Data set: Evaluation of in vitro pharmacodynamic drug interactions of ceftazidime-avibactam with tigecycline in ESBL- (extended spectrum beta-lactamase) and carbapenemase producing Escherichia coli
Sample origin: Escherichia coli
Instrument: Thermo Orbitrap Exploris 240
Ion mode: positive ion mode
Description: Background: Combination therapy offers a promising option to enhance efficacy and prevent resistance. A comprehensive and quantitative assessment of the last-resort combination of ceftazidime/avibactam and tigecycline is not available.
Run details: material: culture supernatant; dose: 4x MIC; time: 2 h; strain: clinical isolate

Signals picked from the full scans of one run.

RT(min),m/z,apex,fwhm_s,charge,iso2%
6.60,214.1548,9.5e5,13,-,-
6.62,529.2973,3.6e6,7,1,-
6.62,405.1559,8.7e5,4,-,-
6.62,82.0650,6.3e5,6,-,-
6.63,318.2020,5.4e6,11,1,-
6.63,421.2653,3.5e6,5,1,-
6.63,119.0831,1.8e6,10,-,-
6.63,83.0490,1.6e6,6,-,-
6.63,518.3179,1.6e6,7,1,-
6.63,403.2547,1.1e6,6,-,-
6.63,435.2809,1.1e6,6,-,-
6.63,477.2914,8.5e5,6,-,-
6.63,607.3654,7.9e5,6,-,-
6.63,629.3471,6.4e5,6,-,-
6.63,619.3653,6.2e5,7,-,-
6.63,84.0806,5.7e5,27,-,-
6.65,326.1682,4.6e6,6,1,-
6.65,342.1423,3.4e6,6,1,-
6.65,338.1683,1.5e6,9,1,-
6.65,308.1577,1.4e6,8,-,-
6.65,324.1315,1.1e6,7,-,-
6.65,551.2791,7.5e5,7,-,-
6.65,433.2653,6.8e5,7,-,-
6.66,661.3757,1.8e6,5,-,-
6.66,380.1789,1.5e6,6,-,-
6.66,354.1423,1.2e6,7,-,-
6.66,401.2867,8.9e5,46,-,-
6.66,516.3025,8.8e5,9,1,-
6.66,396.1528,8.4e5,5,-,-
6.66,454.3020,7.4e5,12,-,-
6.66,401.2029,6.7e5,8,-,-
6.66,673.3755,5.7e5,5,-,-
6.68,123.1028,5.0e6,12,-,-
6.68,76.0940,2.9e6,12,-,-
6.68,245.1494,1.2e6,8,-,-
6.68,313.1326,1.1e6,9,-,-
6.68,276.2108,6.3e5,24,-,-
6.68,247.1652,6.0e5,9,-,-
6.69,118.0838,4.1e6,4,-,-
6.69,71.0684,2.5e6,4,-,-
6.69,156.0766,2.0e6,7,-,-
6.69,383.2399,1.8e6,7,1,-
6.69,429.2703,1.3e6,7,1,-
6.69,475.2218,1.1e6,6,-,-
6.69,245.1242,9.3e5,13,-,-
6.69,73.0777,8.1e5,10,-,-
6.69,340.1840,6.4e5,7,-,-
6.71,198.1235,5.5e6,10,-,-
6.71,300.2027,4.9e6,8,1,-
6.71,553.3337,2.6e6,14,1,-
6.71,178.0861,1.4e6,6,-,-
6.71,312.1664,1.3e6,8,-,-
6.71,366.1267,1.2e6,6,-,-
6.71,683.3713,9.2e5,10,-,-
6.71,447.2443,6.1e5,14,-,-
6.71,131.0813,5.9e5,15,-,-
6.72,344.1449,5.0e6,6,1,-
6.72,459.2080,3.0e6,5,1,-
6.72,305.1129,1.5e6,5,-,-
6.72,600.3343,9.7e5,13,1,-
6.72,382.1010,6.7e5,6,-,-
6.74,484.2872,3.2e6,7,1,10
6.74,181.0970,1.5e6,10,-,-
6.74,118.0903,1.1e6,9,-,-
6.74,483.1691,1.0e6,5,-,-
6.74,399.2344,7.0e5,10,-,-
6.76,634.2707,6.4e5,5,-,-
6.77,199.1268,5.7e5,9,-,-
6.79,171.1126,1.5e6,6,-,-
6.79,375.2235,1.4e6,5,-,-
6.80,292.1652,5.9e6,8,1,-
6.80,260.1602,4.2e6,6,1,-
6.80,200.1140,3.5e6,6,-,-
6.80,535.2269,1.6e6,8,1,-
6.80,282.1420,1.6e6,5,-,-
6.80,514.1714,1.5e6,5,-,-
6.80,399.1082,1.3e6,8,-,-
6.82,228.1452,5.5e6,7,1,-
6.82,116.0533,4.4e6,4,-,-
6.82,519.2530,3.8e6,6,1,-
6.82,116.0875,3.7e6,6,-,-
6.82,71.0620,9.2e5,7,-,-
6.82,211.1050,6.7e5,8,-,-
6.82,568.3079,6.4e5,13,-,-
6.83,274.1759,6.8e6,6,1,-
6.83,461.2601,4.8e6,6,1,-
6.83,275.2074,4.0e6,43,-,-
6.83,330.2020,2.8e6,6,1,-
6.83,376.1898,1.4e6,6,-,-
6.83,296.1577,1.4e6,4,-,-
6.83,144.1017,8.4e5,8,-,-
6.85,381.1531,1.1e6,11,-,-
6.85,570.3238,1.0e6,7,-,-
6.85,633.3804,8.9e5,5,-,-
6.85,417.2338,8.3e5,6,-,-
6.85,339.1658,7.1e5,8,-,-
6.85,651.3699,6.0e5,7,-,-
6.86,286.2122,4.7e6,8,1,-
6.86,365.1791,2.9e6,10,1,-
6.86,223.1076,1.4e6,6,-,-
